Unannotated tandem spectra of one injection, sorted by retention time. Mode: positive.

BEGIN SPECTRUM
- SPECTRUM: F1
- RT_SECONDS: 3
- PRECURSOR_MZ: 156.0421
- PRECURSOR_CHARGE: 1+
peak_mz	RelativeIntensity
72.9377	27.0
74.0970	14.0
90.9482	11.9
108.9584	2.3
113.9640	41.7
115.9642	4.7
130.0629	11.9
131.9745	22.4
132.9585	1.9
132.9751	2.6
133.9757	2.4
156.0421	100.0
END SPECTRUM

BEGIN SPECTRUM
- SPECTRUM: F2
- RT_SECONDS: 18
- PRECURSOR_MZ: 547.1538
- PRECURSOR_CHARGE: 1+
peak_mz	RelativeIntensity
98.9757	3.2
116.9863	2.3
128.9857	1.5
131.0014	1.2
143.0017	1.8
149.0121	1.6
158.9965	5.5
161.0121	3.2
170.9967	1.5
173.0122	7.9
177.0068	4.6
179.0225	1.2
185.0121	10.3
189.0075	1.5
191.0227	5.2
201.0072	2.7
203.0225	6.0
205.0378	1.1
215.0225	1.1
219.0181	1.9
221.0328	5.0
233.0330	2.2
239.0433	3.2
249.0273	2.3
251.0439	5.3
263.0432	1.3
269.0538	1.1
293.0540	52.2
294.0569	2.1
311.0646	100.0
312.0685	5.3
334.0808	5.4
547.1542	20.2
END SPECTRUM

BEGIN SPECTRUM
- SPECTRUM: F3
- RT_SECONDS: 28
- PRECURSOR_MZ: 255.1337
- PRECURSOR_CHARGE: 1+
peak_mz	RelativeIntensity
55.0548	3.5
57.0341	4.7
60.0561	5.7
69.0341	16.2
70.0657	10.5
81.0340	11.6
83.0496	10.8
84.0812	11.5
85.0287	9.8
97.0285	3.9
99.0440	3.8
100.0757	4.4
101.0596	5.4
111.0441	13.8
114.0547	4.3
114.1022	8.0
123.0918	39.4
127.0387	3.5
129.0547	9.2
135.0907	5.2
139.0493	7.6
140.0812	5.7
150.0904	4.8
151.0859	5.8
155.0803	6.9
177.1011	8.9
195.0754	9.6
195.1124	24.2
196.0945	16.9
208.0593	4.3
209.1283	35.5
220.1070	5.5
236.1265	6.3
237.1326	3.8
238.1167	8.0
255.1324	100.0
END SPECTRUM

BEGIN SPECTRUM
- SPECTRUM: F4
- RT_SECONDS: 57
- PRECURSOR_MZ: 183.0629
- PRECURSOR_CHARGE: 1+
peak_mz	RelativeIntensity
113.9640	9.3
116.9665	6.9
131.9736	7.2
132.9583	7.4
136.0754	12.3
180.0732	5.7
183.0627	100.0
END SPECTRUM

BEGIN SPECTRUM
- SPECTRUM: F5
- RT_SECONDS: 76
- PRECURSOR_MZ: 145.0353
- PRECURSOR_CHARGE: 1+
peak_mz	RelativeIntensity
72.0816	1.3
84.9602	11.4
97.0079	7.8
102.9706	3.9
104.0089	2.5
117.0700	2.6
118.0652	1.5
120.9812	2.1
121.9661	1.4
122.0193	100.0
123.0232	1.8
140.0296	1.1
145.0349	6.9
END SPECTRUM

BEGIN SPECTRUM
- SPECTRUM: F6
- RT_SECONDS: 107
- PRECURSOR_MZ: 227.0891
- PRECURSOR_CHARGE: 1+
peak_mz	RelativeIntensity
62.9585	5.3
90.9769	9.1
127.9677	5.4
203.9386	9.9
208.9434	11.1
217.9319	5.6
227.0886	100.0
END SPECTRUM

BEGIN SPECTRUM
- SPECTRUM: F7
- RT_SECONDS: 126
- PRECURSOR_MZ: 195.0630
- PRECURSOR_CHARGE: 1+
peak_mz	RelativeIntensity
58.0659	36.0
74.0995	4.4
116.9683	6.3
135.0442	100.0
136.0475	9.9
195.0628	16.9
END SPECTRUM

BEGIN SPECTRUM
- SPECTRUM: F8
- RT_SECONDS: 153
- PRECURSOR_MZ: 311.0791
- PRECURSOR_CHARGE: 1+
peak_mz	RelativeIntensity
70.0658	4.0
79.8715	3.0
84.0811	4.3
86.0969	3.5
157.1015	3.3
197.1280	2.9
311.0786	100.0
END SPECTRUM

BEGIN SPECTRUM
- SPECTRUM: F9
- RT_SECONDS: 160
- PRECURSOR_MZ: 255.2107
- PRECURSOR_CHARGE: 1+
peak_mz	RelativeIntensity
56.0502	7.9
81.0707	5.6
86.0971	5.9
93.0702	8.2
107.0859	6.9
135.1167	6.1
145.1014	13.9
159.1166	13.4
173.1325	16.2
199.1477	15.8
255.2102	100.0
END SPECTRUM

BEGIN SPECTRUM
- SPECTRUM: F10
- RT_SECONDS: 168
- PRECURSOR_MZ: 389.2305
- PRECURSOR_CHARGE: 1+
peak_mz	RelativeIntensity
70.0656	6.6
86.0967	13.9
107.0015	6.1
173.1285	8.3
217.2075	8.2
245.0620	7.9
319.8393	7.0
351.8740	7.9
389.2295	100.0
END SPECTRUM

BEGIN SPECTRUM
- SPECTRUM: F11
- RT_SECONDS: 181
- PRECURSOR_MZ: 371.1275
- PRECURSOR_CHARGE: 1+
peak_mz	RelativeIntensity
69.0018	3.2
70.0728	3.1
84.0814	4.2
86.0968	4.4
131.1325	3.5
148.0758	13.8
166.0861	100.0
241.1855	3.8
273.1583	5.3
291.1685	6.0
300.7518	4.2
END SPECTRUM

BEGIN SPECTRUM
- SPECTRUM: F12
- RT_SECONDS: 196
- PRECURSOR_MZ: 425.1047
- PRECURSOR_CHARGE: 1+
peak_mz	RelativeIntensity
65.9536	1.6
67.0550	1.8
78.0293	1.7
86.0971	3.4
93.9453	1.6
200.0593	6.8
210.0803	2.3
218.0479	2.3
218.0674	1.9
235.1489	2.0
236.0593	19.2
238.0751	5.2
254.0698	100.0
255.0730	4.2
272.0810	18.9
343.1326	26.6
361.1431	96.9
362.1453	7.6
379.1541	43.6
380.1560	4.1
384.1595	4.2
END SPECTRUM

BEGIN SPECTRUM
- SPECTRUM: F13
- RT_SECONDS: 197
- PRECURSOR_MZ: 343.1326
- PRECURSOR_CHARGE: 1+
peak_mz	RelativeIntensity
84.0809	3.0
107.0041	2.9
116.1474	2.8
200.0587	4.9
210.0795	3.9
224.0590	11.0
236.0597	24.0
254.0697	100.0
255.0728	4.0
272.0803	9.2
319.1340	3.3
325.1514	10.5
343.1285	9.7
END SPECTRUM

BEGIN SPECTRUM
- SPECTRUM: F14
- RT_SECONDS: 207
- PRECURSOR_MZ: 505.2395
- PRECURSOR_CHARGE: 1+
peak_mz	RelativeIntensity
70.0657	39.8
84.0815	29.3
86.0970	36.0
87.0555	28.4
95.0493	32.7
98.0608	64.3
110.0601	64.2
114.0554	35.3
128.0704	40.3
136.0760	42.1
140.0703	51.8
151.0754	54.3
203.1031	34.9
230.1167	36.3
231.1010	34.6
248.1276	93.7
249.1113	55.5
272.1270	52.0
290.1364	78.3
367.1862	34.4
385.1963	35.2
409.1956	44.2
427.2065	88.1
445.2196	48.5
487.2289	100.0
END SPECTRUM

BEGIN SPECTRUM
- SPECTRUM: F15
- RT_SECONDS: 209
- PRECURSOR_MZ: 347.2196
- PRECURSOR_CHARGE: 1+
peak_mz	RelativeIntensity
55.0549	3.9
60.0451	3.9
81.0699	4.0
83.0863	3.4
86.0974	4.6
92.0588	3.6
95.0863	6.9
105.0705	5.0
110.1122	4.1
119.0859	5.1
121.0646	4.9
131.0852	5.8
133.1013	4.8
145.1013	7.0
147.1167	5.3
157.1006	5.1
171.1189	4.2
211.1495	5.0
230.1542	6.5
303.1922	5.1
311.2013	8.3
329.1738	11.3
329.2102	10.3
347.2194	100.0
END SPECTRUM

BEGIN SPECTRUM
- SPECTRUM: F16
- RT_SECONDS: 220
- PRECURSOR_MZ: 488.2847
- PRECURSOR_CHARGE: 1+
peak_mz	RelativeIntensity
86.0972	1.0
110.0717	8.5
148.0831	1.0
160.0873	1.4
168.1021	2.4
178.0973	24.2
180.1017	3.9
184.1082	8.7
196.1079	100.0
197.1116	4.0
233.0190	1.4
278.2199	1.1
345.1450	2.9
375.1569	1.3
416.3132	1.4
427.8839	1.1
470.2880	1.2
488.2862	23.2
END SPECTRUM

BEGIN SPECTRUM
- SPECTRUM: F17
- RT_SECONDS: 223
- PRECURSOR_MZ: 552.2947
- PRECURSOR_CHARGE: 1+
peak_mz	RelativeIntensity
54.9894	5.4
55.0375	5.3
70.9599	5.9
180.1007	10.7
210.1547	6.1
245.2162	6.7
336.3940	8.4
552.2947	100.0
END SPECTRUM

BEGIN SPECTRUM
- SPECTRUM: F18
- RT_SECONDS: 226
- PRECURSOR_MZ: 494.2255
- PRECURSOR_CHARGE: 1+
peak_mz	RelativeIntensity
57.9260	2.9
102.9316	3.1
124.0425	5.5
146.0572	5.7
147.0648	6.5
184.0732	6.0
202.0836	100.0
203.0863	4.5
312.1980	3.4
325.1519	10.7
369.1413	8.2
494.2257	68.1
END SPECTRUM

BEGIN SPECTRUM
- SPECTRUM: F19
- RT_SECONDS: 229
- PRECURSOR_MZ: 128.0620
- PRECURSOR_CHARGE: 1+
peak_mz	RelativeIntensity
55.0549	3.5
57.0342	4.1
81.0707	5.1
82.0657	13.2
83.0495	6.8
84.0817	5.7
84.9605	4.1
86.9561	3.8
86.9644	3.7
118.9675	6.1
121.1410	3.4
128.0621	100.0
END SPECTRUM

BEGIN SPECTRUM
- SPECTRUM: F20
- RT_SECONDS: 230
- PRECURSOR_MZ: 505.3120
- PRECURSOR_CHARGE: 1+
peak_mz	RelativeIntensity
74.9169	4.2
84.0811	3.9
86.0969	12.2
120.0811	5.0
142.0871	7.1
147.1165	6.1
163.9383	4.2
165.0530	4.1
180.1017	8.6
180.1472	4.7
227.1745	5.2
505.3124	100.0
END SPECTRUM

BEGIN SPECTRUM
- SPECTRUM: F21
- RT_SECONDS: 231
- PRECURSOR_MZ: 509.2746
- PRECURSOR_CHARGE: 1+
peak_mz	RelativeIntensity
83.0859	1.1
108.0810	2.1
126.0912	2.6
144.0807	34.3
145.0843	1.0
150.0913	1.2
168.1017	12.4
171.0913	1.7
180.1017	100.0
181.1052	4.2
217.0970	10.1
275.1752	1.1
293.1850	5.9
305.1862	5.7
END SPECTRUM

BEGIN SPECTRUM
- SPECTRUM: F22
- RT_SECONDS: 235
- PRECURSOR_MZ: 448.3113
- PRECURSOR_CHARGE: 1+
peak_mz	RelativeIntensity
81.0704	100.0
83.0863	63.5
85.0658	65.0
93.0702	59.7
95.0857	67.9
99.0812	47.5
105.0702	83.2
107.0859	51.5
109.1015	92.3
119.0854	70.0
131.0855	47.6
133.1012	75.9
135.1172	76.3
145.1012	64.7
159.1171	86.0
175.1116	55.2
180.1015	93.8
267.1764	52.7
411.2892	77.9
430.3090	56.6
END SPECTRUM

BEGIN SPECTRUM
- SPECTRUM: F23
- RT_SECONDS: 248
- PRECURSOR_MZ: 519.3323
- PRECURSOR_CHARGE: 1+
peak_mz	RelativeIntensity
52.9403	5.1
84.0812	13.9
109.1014	6.3
126.1310	6.3
128.0706	7.9
130.0858	7.8
380.3929	7.7
453.9719	6.5
519.3362	100.0
END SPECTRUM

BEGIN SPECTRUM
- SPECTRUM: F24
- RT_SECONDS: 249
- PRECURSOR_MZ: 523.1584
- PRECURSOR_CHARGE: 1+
peak_mz	RelativeIntensity
121.0693	5.7
125.9356	7.2
142.9384	13.0
148.0041	8.7
180.1008	11.5
391.2989	8.8
443.2016	59.8
444.2019	6.0
523.1575	100.0
END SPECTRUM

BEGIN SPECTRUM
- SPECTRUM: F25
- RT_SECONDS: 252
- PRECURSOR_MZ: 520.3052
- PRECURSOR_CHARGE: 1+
peak_mz	RelativeIntensity
61.9591	4.2
83.0008	3.9
83.0609	4.3
84.0812	8.2
103.9875	4.0
107.0864	4.1
109.1014	6.2
114.0550	9.1
130.0863	8.0
133.1017	5.8
211.1479	5.2
277.8636	5.4
279.0722	4.6
372.2885	8.3
390.3001	15.3
520.3035	100.0
END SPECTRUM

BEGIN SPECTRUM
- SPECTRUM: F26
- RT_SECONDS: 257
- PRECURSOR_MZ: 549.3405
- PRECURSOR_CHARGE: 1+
peak_mz	RelativeIntensity
58.0653	2.0
78.0641	2.4
104.0939	2.7
160.0599	4.0
180.1014	7.2
182.0376	2.4
226.1452	3.3
257.1597	3.5
271.8231	2.8
285.1590	3.9
299.1750	42.8
300.1827	100.0
301.1873	16.8
400.3219	2.9
409.4641	2.9
424.2603	11.9
425.2678	8.9
426.2735	3.4
549.3389	52.8
END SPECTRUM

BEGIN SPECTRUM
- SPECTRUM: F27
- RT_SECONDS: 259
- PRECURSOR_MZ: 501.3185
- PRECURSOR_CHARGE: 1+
peak_mz	RelativeIntensity
63.9076	4.9
109.1010	7.1
110.8894	5.7
115.1272	6.0
157.1011	9.3
180.1007	10.8
268.7169	6.3
411.2937	8.5
418.1179	8.3
463.8995	6.6
501.3253	100.0
END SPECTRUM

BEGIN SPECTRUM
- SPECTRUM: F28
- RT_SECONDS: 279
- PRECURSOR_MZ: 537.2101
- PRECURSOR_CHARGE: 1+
peak_mz	RelativeIntensity
60.0537	1.4
73.8947	1.8
88.0727	1.8
125.9361	10.8
141.9303	2.0
142.9386	14.2
184.9509	2.2
417.2617	4.7
435.1091	3.0
520.3419	3.3
537.2104	100.0
END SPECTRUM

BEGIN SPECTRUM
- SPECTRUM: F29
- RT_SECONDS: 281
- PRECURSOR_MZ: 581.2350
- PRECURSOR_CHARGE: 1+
peak_mz	RelativeIntensity
125.9361	6.2
142.9387	9.8
203.1759	5.2
212.9813	7.9
315.1707	6.1
461.2882	9.5
581.2357	100.0
END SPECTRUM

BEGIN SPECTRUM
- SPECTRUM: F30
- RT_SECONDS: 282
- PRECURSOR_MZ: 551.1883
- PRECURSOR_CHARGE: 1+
peak_mz	RelativeIntensity
112.9699	3.3
125.9358	7.6
141.0679	3.3
142.9388	11.1
169.9605	3.6
180.1005	4.5
206.2319	3.9
207.9303	3.3
335.2273	3.2
430.2918	9.5
471.2337	56.7
472.2354	6.6
533.2732	22.9
551.1896	100.0
END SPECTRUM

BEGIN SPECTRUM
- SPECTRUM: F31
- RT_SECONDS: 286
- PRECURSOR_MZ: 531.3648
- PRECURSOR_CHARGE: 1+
peak_mz	RelativeIntensity
75.9867	4.5
111.0659	4.7
143.0742	4.7
150.8199	4.7
205.1963	4.6
345.2394	14.2
531.3707	100.0
END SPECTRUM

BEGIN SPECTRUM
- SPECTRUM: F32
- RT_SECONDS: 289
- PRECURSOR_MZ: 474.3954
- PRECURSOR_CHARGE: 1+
peak_mz	RelativeIntensity
69.0703	11.0
81.0705	11.9
83.0860	6.0
84.0813	28.2
89.0604	11.1
93.0702	6.8
95.0861	28.1
107.0859	19.9
109.1015	18.1
119.0859	11.4
121.1015	18.0
122.0967	12.9
123.1170	12.6
127.1120	6.9
131.0851	7.0
133.1015	15.8
135.0804	19.3
135.1169	17.9
136.1118	8.2
145.1017	6.9
147.0805	10.7
147.1164	12.5
149.0966	6.3
149.1321	8.1
159.1167	12.4
161.0965	7.4
161.1323	9.4
175.1122	6.8
187.1475	8.3
201.1622	6.1
203.1439	11.0
372.2866	6.9
390.3029	11.6
456.3447	9.3
457.3522	11.4
474.3908	100.0
END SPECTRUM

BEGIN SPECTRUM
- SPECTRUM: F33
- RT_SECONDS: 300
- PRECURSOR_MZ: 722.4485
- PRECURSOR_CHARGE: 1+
peak_mz	RelativeIntensity
106.0795	2.2
138.0908	2.5
162.0918	4.0
166.0866	5.2
168.1018	10.8
180.1018	100.0
181.1058	3.4
245.1646	5.0
247.2205	2.6
287.1747	7.6
288.1590	4.0
293.1880	3.4
297.1909	2.1
305.1861	28.3
430.2699	37.4
431.2742	3.1
END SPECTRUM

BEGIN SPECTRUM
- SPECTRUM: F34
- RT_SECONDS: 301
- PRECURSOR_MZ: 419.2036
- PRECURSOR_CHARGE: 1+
peak_mz	RelativeIntensity
81.0702	6.1
95.0860	11.0
109.1011	7.3
157.1017	8.0
159.1165	6.3
165.0911	10.9
183.2318	5.4
199.1477	6.4
232.8501	5.6
295.9418	6.7
401.1942	8.7
419.2012	100.0
END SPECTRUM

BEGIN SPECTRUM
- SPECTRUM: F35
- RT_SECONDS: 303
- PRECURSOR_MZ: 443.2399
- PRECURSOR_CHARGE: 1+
peak_mz	RelativeIntensity
67.0547	5.4
93.0700	6.0
95.0858	10.8
105.0701	7.4
107.0856	10.2
109.1012	11.6
121.1012	7.0
147.1162	5.7
149.0959	16.3
173.1332	6.8
189.1270	7.0
209.1359	4.8
294.7029	5.4
381.1786	6.2
425.3075	10.6
443.2360	100.0
END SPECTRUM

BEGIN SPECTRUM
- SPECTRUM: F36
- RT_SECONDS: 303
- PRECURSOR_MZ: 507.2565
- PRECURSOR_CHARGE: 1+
peak_mz	RelativeIntensity
107.0851	7.1
148.8832	6.5
150.0583	19.2
391.1724	12.9
437.2709	7.6
489.2459	11.1
507.2557	100.0
END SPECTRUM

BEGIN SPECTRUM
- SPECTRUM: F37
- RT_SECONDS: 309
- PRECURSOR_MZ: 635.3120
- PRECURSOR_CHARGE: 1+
peak_mz	RelativeIntensity
164.0469	2.3
180.1015	2.8
206.0491	1.1
218.0583	1.1
224.0593	20.6
236.0594	2.0
242.0694	9.0
254.0692	6.1
331.1348	12.4
343.1400	6.0
349.1431	100.0
350.1473	7.3
361.1454	4.5
367.1537	48.7
368.1574	2.9
372.1581	4.4
379.1571	1.2
385.1435	6.7
449.8379	1.2
453.4629	1.1
456.2173	10.6
510.2279	15.3
511.2294	2.3
635.3124	3.3
END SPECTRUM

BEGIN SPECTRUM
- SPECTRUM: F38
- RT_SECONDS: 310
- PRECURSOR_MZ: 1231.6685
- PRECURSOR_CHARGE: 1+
peak_mz	RelativeIntensity
64.0553	1.1
95.0318	1.2
141.8729	1.4
180.1020	2.5
211.1900	1.4
224.0589	12.3
242.0697	4.0
254.0706	1.9
331.1325	8.2
339.6604	1.3
343.1324	3.8
349.1430	100.0
350.1469	5.8
358.8181	1.4
361.1436	3.7
367.1536	49.0
368.1569	3.9
372.1600	3.2
385.1432	8.2
403.1539	1.5
456.2164	8.8
510.2265	13.1
635.3098	4.8
807.3140	1.7
1077.3826	1.8
END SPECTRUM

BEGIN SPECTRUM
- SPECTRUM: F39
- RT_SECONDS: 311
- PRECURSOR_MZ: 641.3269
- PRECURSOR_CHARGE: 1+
peak_mz	RelativeIntensity
52.8937	1.1
57.9922	1.1
80.0410	1.2
153.1618	1.4
190.0658	1.7
212.0656	39.2
213.0692	1.9
224.0656	100.0
225.0682	5.9
315.1677	19.8
316.1735	2.1
337.1492	70.1
338.1526	5.5
349.1497	12.8
355.1606	3.1
641.3264	2.2
END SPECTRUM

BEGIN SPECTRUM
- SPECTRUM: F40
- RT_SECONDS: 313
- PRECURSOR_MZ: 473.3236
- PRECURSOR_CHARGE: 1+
peak_mz	RelativeIntensity
58.9159	3.5
69.0708	4.7
80.9483	5.0
95.0858	8.6
107.0856	4.2
109.1012	9.7
119.0851	4.9
121.1015	4.5
133.1015	4.9
145.1010	7.4
161.1332	5.1
175.1106	4.7
175.1465	4.5
178.1703	5.3
193.2491	4.2
413.2340	10.6
414.2388	5.8
431.2449	10.5
432.2511	13.7
449.2555	8.1
450.2623	5.8
455.3155	10.7
467.2679	6.0
473.3252	100.0
END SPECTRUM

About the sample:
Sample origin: Rattus norvegicus
Acquired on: Q Exactive
Preparation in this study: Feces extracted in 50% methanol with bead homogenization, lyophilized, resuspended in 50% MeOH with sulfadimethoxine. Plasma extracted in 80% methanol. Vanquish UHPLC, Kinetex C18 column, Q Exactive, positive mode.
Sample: treatment: prebiotic diet (GOS and polydextrose); latitude and longitude as deposited: 42.06 N, 87.67 W; extract: methanol-water methanol-water (1:1); strain: Sprague Dawley; sleep: ad libitum; time: time point 3; method: C18 reverse phase, positive mode, Q Exactive; material: feces
Data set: ONR Primary - Stool and Plasma
